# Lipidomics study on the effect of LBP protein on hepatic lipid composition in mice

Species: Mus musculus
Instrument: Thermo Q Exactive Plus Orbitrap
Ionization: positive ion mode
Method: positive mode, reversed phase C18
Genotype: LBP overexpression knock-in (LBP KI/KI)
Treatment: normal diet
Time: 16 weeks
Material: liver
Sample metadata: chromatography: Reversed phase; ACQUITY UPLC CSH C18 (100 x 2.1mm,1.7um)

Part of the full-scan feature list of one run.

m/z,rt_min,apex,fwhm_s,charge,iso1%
490.376,7.88,7.7e4,25,-,-
207.175,7.88,7.2e4,35,-,-
530.408,7.88,6.7e4,28,-,-
271.155,7.88,6.6e4,88,-,-
331.286,7.88,6.6e4,75,-,-
365.107,7.90,3.4e5,37,-,-
538.522,7.90,3.0e5,7,1,30
301.544,7.90,2.7e5,10,-,-
447.349,7.90,1.9e5,101,-,-
1039.478,7.90,1.5e5,7,-,-
299.223,7.90,1.1e5,141,-,-
516.428,7.90,8.9e4,130,-,-
399.349,7.90,7.8e4,55,-,-
324.218,7.90,7.7e4,58,-,-
207.646,7.90,7.7e4,6,-,-
280.098,7.90,7.5e4,37,-,-
383.318,7.90,7.5e4,20,-,-
302.307,7.90,7.3e4,24,-,-
472.438,7.90,7.1e4,38,-,-
444.407,7.90,7.0e4,32,-,-
516.392,7.90,6.9e4,276,-,-
277.911,7.90,6.8e4,114,-,-
294.216,7.90,6.5e4,58,-,-
302.234,7.90,6.5e4,42,-,-
812.525,7.92,3.2e5,8,-,-
314.279,7.92,1.4e5,139,-,-
492.407,7.92,1.4e5,50,-,-
759.226,7.92,1.1e5,293,-,-
614.412,7.92,1.1e5,13,-,-
857.759,7.92,1.0e5,53,-,-
309.244,7.92,9.4e4,98,-,-
350.256,7.92,8.9e4,57,-,-
961.461,7.92,8.0e4,11,-,-
239.129,7.92,7.7e4,40,-,-
202.108,7.92,6.7e4,30,-,-
432.334,7.92,6.7e4,101,-,-
213.186,7.92,6.6e4,135,-,-
802.539,7.95,1.4e6,7,1,46
784.491,7.95,6.1e5,4,-,-
870.527,7.95,2.2e5,10,-,-
818.513,7.95,2.0e5,7,-,-
267.233,7.95,1.0e5,449,-,-
297.207,7.95,9.5e4,29,-,-
232.117,7.95,8.9e4,147,-,-
344.229,7.95,8.4e4,76,-,-
909.790,7.95,7.5e4,18,-,-
742.542,7.97,1.7e5,6,1,58
613.563,7.97,7.2e4,96,-,-
885.553,8.00,1.4e6,7,1,52
929.517,8.00,8.5e5,7,1,43
923.501,8.00,3.5e5,7,1,48
826.540,8.00,3.2e5,8,-,-
930.609,8.00,2.9e5,7,1,43
997.504,8.00,1.7e5,6,1,58
991.488,8.00,1.7e5,6,-,-
939.470,8.00,1.1e5,7,-,-
288.254,8.00,8.3e4,232,-,-
876.805,8.02,1.6e6,15,1,59
875.792,8.02,6.6e5,6,-,-
752.524,8.02,6.0e5,7,1,44
848.774,8.02,3.4e5,17,-,-
872.773,8.02,2.8e5,6,-,-
898.789,8.02,1.8e5,6,1,67
820.513,8.02,8.6e4,7,-,-
881.838,8.02,7.7e4,28,-,-
929.837,8.02,7.1e4,13,-,-
806.500,8.04,6.2e5,11,1,49
941.472,8.04,2.1e5,7,-,-
1009.459,8.04,1.1e5,6,-,-
977.467,8.04,1.1e5,6,-,-
822.465,8.04,1.0e5,8,-,-
1015.476,8.04,1.0e5,6,-,-
850.462,8.04,8.9e4,19,-,-
207.139,8.04,7.1e4,359,-,-
209.082,8.04,6.9e4,11,-,-
879.501,8.06,1.0e6,7,1,51
880.591,8.06,3.6e5,11,1,65
873.486,8.06,3.4e5,7,1,42
828.481,8.06,2.4e5,11,1,58
947.489,8.06,2.4e5,7,1,57
810.580,8.06,2.0e5,6,-,-
814.540,8.09,2.9e5,6,1,65
225.186,8.09,6.7e4,165,-,-
448.352,8.09,6.5e4,24,-,-
851.256,8.11,8.1e5,7,1,79
850.255,8.11,8.1e5,7,-,-
810.530,8.14,3.8e5,11,1,54
271.191,8.14,8.6e4,56,-,-
906.609,8.14,8.0e4,6,-,-
221.191,8.14,6.8e4,44,-,-
878.579,8.16,1.6e6,8,1,48
601.522,8.16,1.1e6,7,-,-
883.535,8.16,7.7e5,8,1,59
846.527,8.16,6.0e5,10,1,44
861.552,8.16,4.6e5,8,-,-
856.588,8.16,4.4e5,8,1,55
794.513,8.16,3.9e5,10,1,42
905.516,8.16,2.9e5,8,-,-
840.509,8.16,1.7e5,7,1,43
914.515,8.16,1.3e5,10,-,-
815.608,8.16,1.2e5,6,-,-
898.489,8.16,1.1e5,6,-,-
908.496,8.16,9.9e4,10,-,-
836.498,8.16,9.8e4,7,-,-
863.560,8.16,6.9e4,7,-,-
221.118,8.16,6.7e4,59,-,-
397.756,8.18,1.2e5,10,-,-
876.509,8.18,1.1e5,6,-,-
788.525,8.20,1.5e6,7,1,46
689.563,8.20,6.7e5,7,1,45
896.543,8.20,5.7e5,7,1,58
844.529,8.20,4.3e5,6,1,50
201.640,8.20,3.1e5,6,-,-
201.646,8.20,1.7e5,7,-,-
201.891,8.20,1.6e5,6,-,-
711.545,8.20,1.4e5,7,-,-
890.524,8.20,1.3e5,8,-,-
825.777,8.20,8.7e4,15,-,-
263.202,8.20,8.4e4,194,-,-
269.176,8.20,7.7e4,105,-,-
490.376,8.20,7.6e4,35,-,-
446.350,8.20,6.8e4,80,-,-
295.192,8.20,6.6e4,67,-,-
818.573,8.23,9.5e5,10,1,47
870.527,8.23,9.4e5,7,1,45
818.513,8.23,6.3e5,7,1,54
864.512,8.23,2.0e5,7,1,78
721.589,8.23,1.8e5,6,-,-
938.516,8.23,1.6e5,5,-,-
932.499,8.23,1.3e5,5,-,-
922.488,8.23,1.2e5,5,1,64
848.534,8.23,1.1e5,8,-,-
210.135,8.23,1.0e5,45,-,-
267.160,8.23,8.1e4,41,-,-
449.362,8.23,7.4e4,40,-,-
219.212,8.23,7.3e4,50,-,-
344.281,8.23,6.8e4,25,-,-
832.588,8.25,4.0e5,7,1,62
887.515,8.25,1.5e5,7,-,-
900.506,8.25,1.4e5,14,1,54
223.170,8.25,1.1e5,412,-,-
840.554,8.25,9.1e4,11,-,-
427.380,8.25,8.8e4,49,-,-
345.265,8.25,6.8e4,24,-,-
902.579,8.27,1.0e6,7,1,54
625.523,8.27,6.5e5,8,1,41
760.490,8.27,5.7e5,7,-,-
907.535,8.27,5.6e5,7,1,59
782.476,8.27,2.6e5,5,-,-
929.518,8.27,2.5e5,7,-,-
586.544,8.27,9.7e4,78,-,-
886.556,8.30,1.6e5,7,-,-
301.547,8.30,1.3e5,25,-,-
239.165,8.30,6.8e4,294,-,-
762.510,8.32,7.1e5,7,1,47
764.549,8.34,9.1e5,7,1,44
575.506,8.34,8.3e5,7,1,44
769.503,8.34,4.7e5,7,1,46
747.521,8.34,2.3e5,6,-,-
791.485,8.34,2.2e5,6,-,-
601.522,8.37,1.6e6,7,1,44
883.535,8.37,1.1e6,7,1,60
809.578,8.37,9.2e5,7,1,25
861.553,8.37,8.1e5,7,1,44
905.517,8.37,4.5e5,7,1,55
906.610,8.37,1.9e5,7,-,-
899.501,8.37,1.4e5,10,-,-
973.504,8.37,1.2e5,7,-,-
362.292,8.37,9.0e4,120,-,-
820.529,8.39,4.3e5,7,1,47
718.543,8.39,3.3e5,7,1,42
924.507,8.39,1.6e5,8,1,57
841.624,8.39,1.4e5,6,-,-
410.763,8.39,1.3e5,6,-,-
229.108,8.39,7.7e4,98,-,-
211.170,8.39,6.5e4,214,-,-
882.595,8.39,6.5e4,17,-,-
872.543,8.41,6.9e5,7,1,70
750.510,8.41,6.7e5,7,1,38
314.270,8.41,1.9e5,457,-,-
866.527,8.41,1.7e5,6,-,-
772.493,8.41,1.4e5,7,-,-
940.530,8.41,1.3e5,6,1,81
228.106,8.41,1.2e5,75,-,-
882.499,8.41,1.2e5,6,-,-
862.514,8.41,1.2e5,6,-,-
902.523,8.41,9.4e4,6,-,-
934.512,8.41,8.1e4,7,-,-
440.871,8.41,7.4e4,32,-,-
207.175,8.41,6.6e4,26,-,-
790.535,8.43,2.6e5,10,1,46
719.575,8.43,2.4e5,7,-,-
255.160,8.43,7.5e4,68,-,-
890.579,8.46,1.1e6,7,1,55
613.522,8.46,7.7e5,7,1,43
895.535,8.46,6.6e5,7,1,63
904.595,8.46,5.2e5,7,1,50
810.533,8.46,4.6e5,11,1,39
879.745,8.46,4.6e5,26,-,-
904.836,8.46,4.0e5,21,-,-
627.538,8.46,3.0e5,7,-,-
917.516,8.46,2.7e5,6,-,-
909.550,8.46,2.7e5,7,1,57
887.568,8.46,1.6e5,7,-,-
849.777,8.46,1.4e5,15,-,-
855.744,8.46,1.2e5,54,-,-
906.765,8.46,6.6e4,17,-,-
714.511,8.48,1.2e6,6,1,49
832.589,8.48,1.2e6,7,1,55
736.493,8.48,3.4e5,6,1,38
226.953,8.48,3.3e5,46,-,-
850.789,8.48,2.2e5,19,-,-
452.521,8.48,2.0e5,7,-,-
758.475,8.48,1.4e5,8,-,-
931.533,8.48,1.2e5,6,-,-
814.543,8.48,1.0e5,7,-,-
846.758,8.48,9.2e4,21,-,-
926.819,8.48,8.5e4,19,-,-
786.506,8.50,4.0e5,7,1,47
854.571,8.50,1.8e5,6,-,-
216.924,8.50,7.0e4,21,-,-
614.185,8.50,6.9e4,39,-,-
858.591,8.53,1.5e5,7,1,54
434.854,8.53,6.7e4,40,-,-
795.576,8.55,5.2e5,26,-,-
760.492,8.55,4.9e5,7,1,45
776.526,8.55,3.2e5,10,1,40
916.593,8.55,9.6e4,6,-,-
835.590,8.57,2.3e5,11,-,-
898.490,8.60,1.3e5,5,-,-
822.603,8.60,1.2e5,5,-,-
372.884,8.60,6.5e4,42,-,-
424.898,8.62,1.6e5,15,-,-
815.607,8.62,6.9e4,5,-,-
628.554,8.62,6.6e4,8,-,-
766.538,8.64,1.1e6,5,1,37
882.764,8.64,2.9e5,55,-,-
798.535,8.64,2.3e5,5,-,-
796.581,8.64,1.4e5,10,-,-
265.181,8.64,1.2e5,389,-,-
794.573,8.66,1.1e6,16,-,-
913.530,8.66,6.2e5,9,-,-
850.610,8.69,1.2e6,8,1,59
890.524,8.69,1.1e6,8,1,56
886.513,8.69,7.5e5,9,1,64
948.502,8.69,6.8e5,8,-,-
207.141,8.69,4.3e5,7,-,-
205.087,8.69,3.8e5,19,-,-
227.129,8.69,3.1e5,12,-,-
311.259,8.69,2.1e5,136,-,-
301.549,8.71,1.2e6,7,-,-
806.153,8.71,1.1e6,5,-,-
825.544,8.71,1.0e6,5,2,129
860.040,8.71,9.7e5,7,-,-
926.523,8.71,7.0e5,9,-,-
958.512,8.71,6.8e5,8,-,-
280.163,8.71,6.7e5,34,-,-
207.136,8.71,6.4e5,8,-,-
255.233,8.71,5.1e5,11,-,-
207.387,8.71,4.2e5,9,-,-
933.551,8.73,1.4e6,8,1,69
911.568,8.73,1.2e6,7,-,-
301.541,8.73,1.1e6,9,-,-
422.763,8.73,9.7e5,8,-,-
784.580,8.73,7.9e5,9,-,-
964.530,8.73,7.4e5,9,1,82
865.620,8.73,7.0e5,9,-,-
1638.145,8.73,5.9e5,12,-,-
878.579,8.73,4.1e5,9,-,-
219.175,8.73,3.0e5,13,-,-
243.124,8.73,2.9e5,9,-,-
279.094,8.75,3.9e5,28,-,-
601.522,8.75,3.5e5,9,-,-
235.207,8.75,2.4e5,243,-,-
902.821,8.77,1.1e6,15,-,-
379.356,8.77,5.0e5,5,-,-
870.545,8.80,1.1e6,7,1,44
922.559,8.80,1.1e6,7,1,60
790.538,8.80,3.2e5,8,-,-
237.222,8.80,1.5e5,12,-,-
741.530,8.82,9.1e5,13,1,38
208.144,8.82,8.5e5,7,-,-
793.553,8.82,8.2e5,9,-,-
1639.152,8.82,5.4e5,5,-,-
208.150,8.82,4.7e5,7,-,-
208.395,8.82,4.2e5,5,-,-
810.532,8.82,2.6e5,7,-,-
551.505,8.82,2.2e5,7,-,-
612.559,8.82,1.9e5,12,-,-
209.118,8.82,1.4e5,11,-,-
386.380,8.82,1.4e5,7,-,-
556.445,8.82,1.3e5,11,-,-
278.221,8.82,1.2e5,11,-,-
290.270,8.82,1.0e5,9,-,-
329.270,8.82,9.6e4,9,-,-
794.575,8.84,9.4e5,7,-,-
728.523,8.84,6.2e5,5,1,34
852.804,8.84,5.0e5,8,-,-
904.592,8.84,4.8e5,5,-,-
792.594,8.84,4.8e5,5,-,-
816.547,8.84,2.8e5,5,-,-
787.531,8.84,2.6e5,5,-,-
249.186,8.84,2.3e5,14,-,-
906.846,8.84,2.3e5,9,-,-
824.531,8.84,2.1e5,7,-,-
256.264,8.84,2.1e5,12,-,-
314.279,8.84,1.6e5,9,-,-
482.407,8.84,1.3e5,11,-,-
227.201,8.84,1.2e5,9,-,-
251.165,8.84,1.2e5,9,-,-
236.169,8.84,1.1e5,9,-,-
784.518,8.84,1.1e5,7,-,-
570.459,8.84,1.1e5,11,-,-
783.519,8.84,1.0e5,8,-,-
241.181,8.84,9.9e4,11,-,-
294.879,8.84,9.2e4,8,-,-
225.186,8.84,8.8e4,8,-,-
752.526,8.86,7.8e5,5,1,50
612.186,8.86,3.7e5,15,-,-
371.360,8.86,2.5e5,7,-,-
812.548,8.86,1.7e5,7,-,-
285.207,8.86,1.7e5,12,-,-
358.369,8.86,1.7e5,11,-,-
257.176,8.86,1.3e5,11,-,-
299.223,8.86,1.2e5,9,-,-
447.349,8.86,1.2e5,9,-,-
283.228,8.86,1.2e5,7,-,-
235.170,8.86,1.1e5,11,-,-
279.196,8.86,1.1e5,11,-,-
857.760,8.86,9.3e4,9,-,-
241.144,8.86,9.3e4,9,-,-
288.254,8.86,9.1e4,9,-,-
253.181,8.86,9.0e4,11,-,-
263.202,8.86,8.0e4,11,-,-
341.270,8.86,7.4e4,9,-,-
792.557,8.88,1.1e6,8,-,-
874.496,8.88,5.9e5,8,1,46
902.493,8.88,5.5e5,6,1,46
209.133,8.88,3.4e5,7,-,-
814.539,8.88,2.7e5,8,-,-
245.139,8.88,2.1e5,12,-,-
209.384,8.88,1.7e5,7,-,-
241.217,8.88,1.4e5,11,-,-
237.186,8.88,1.2e5,11,-,-
546.490,8.88,1.1e5,7,-,-
687.206,8.88,1.0e5,9,-,-
270.215,8.88,1.0e5,7,-,-
249.222,8.88,9.7e4,9,-,-
880.511,8.91,1.3e6,8,1,66
714.510,8.91,5.7e5,8,1,42
288.923,8.91,4.3e5,14,-,-
896.477,8.91,3.4e5,7,1,55
912.449,8.91,2.1e5,6,-,-
518.408,8.91,2.1e5,12,-,-
283.191,8.91,1.7e5,12,-,-
892.594,8.91,1.6e5,6,-,-
890.468,8.91,1.6e5,6,-,-
978.480,8.91,1.5e5,6,-,-
970.483,8.91,1.4e5,6,-,-
464.375,8.91,1.2e5,9,-,-
211.134,8.91,7.5e4,9,-,-
577.522,8.93,7.1e5,9,1,40
881.759,8.93,4.0e5,12,1,65
226.952,8.93,2.4e5,11,-,-
304.896,8.93,1.8e5,9,-,-
879.744,8.96,2.6e5,12,-,-
280.236,8.96,1.4e5,12,-,-
269.248,8.96,1.4e5,12,-,-
881.596,8.96,1.3e5,6,-,-
285.243,8.96,1.1e5,9,-,-
858.603,8.98,1.3e6,12,-,-
802.479,9.00,7.6e5,8,-,-
932.536,9.00,4.9e5,11,-,-
623.505,9.02,1.3e6,4,-,-
341.306,9.02,1.1e6,12,-,-
226.145,9.02,1.1e6,5,-,-
841.622,9.02,8.4e5,11,-,-
794.063,9.02,7.6e5,7,-,-
840.626,9.02,7.2e5,5,-,-
1590.153,9.04,1.7e6,7,-,-
850.786,9.04,8.3e5,12,-,-
1673.065,9.04,8.2e5,5,-,-
686.207,9.04,6.7e5,11,-,-
282.280,9.04,5.9e5,11,-,-
879.822,9.04,5.4e5,9,-,-
296.231,9.04,4.5e5,15,-,-
925.518,9.07,1.3e6,8,-,-
930.611,9.07,9.8e5,5,-,-
202.149,9.07,8.9e5,6,-,-
796.587,9.07,5.2e5,9,-,-
419.317,9.07,4.4e5,27,-,-
931.531,9.09,1.0e6,12,-,-
202.144,9.09,9.7e5,8,-,-
872.542,9.09,8.7e5,12,-,-
904.834,9.09,8.1e5,27,1,65
202.400,9.09,5.1e5,4,-,-
925.274,9.11,9.4e5,5,-,-
846.544,9.13,1.6e6,5,1,47
229.144,9.13,3.0e5,5,-,-
253.217,9.13,2.2e5,5,-,-
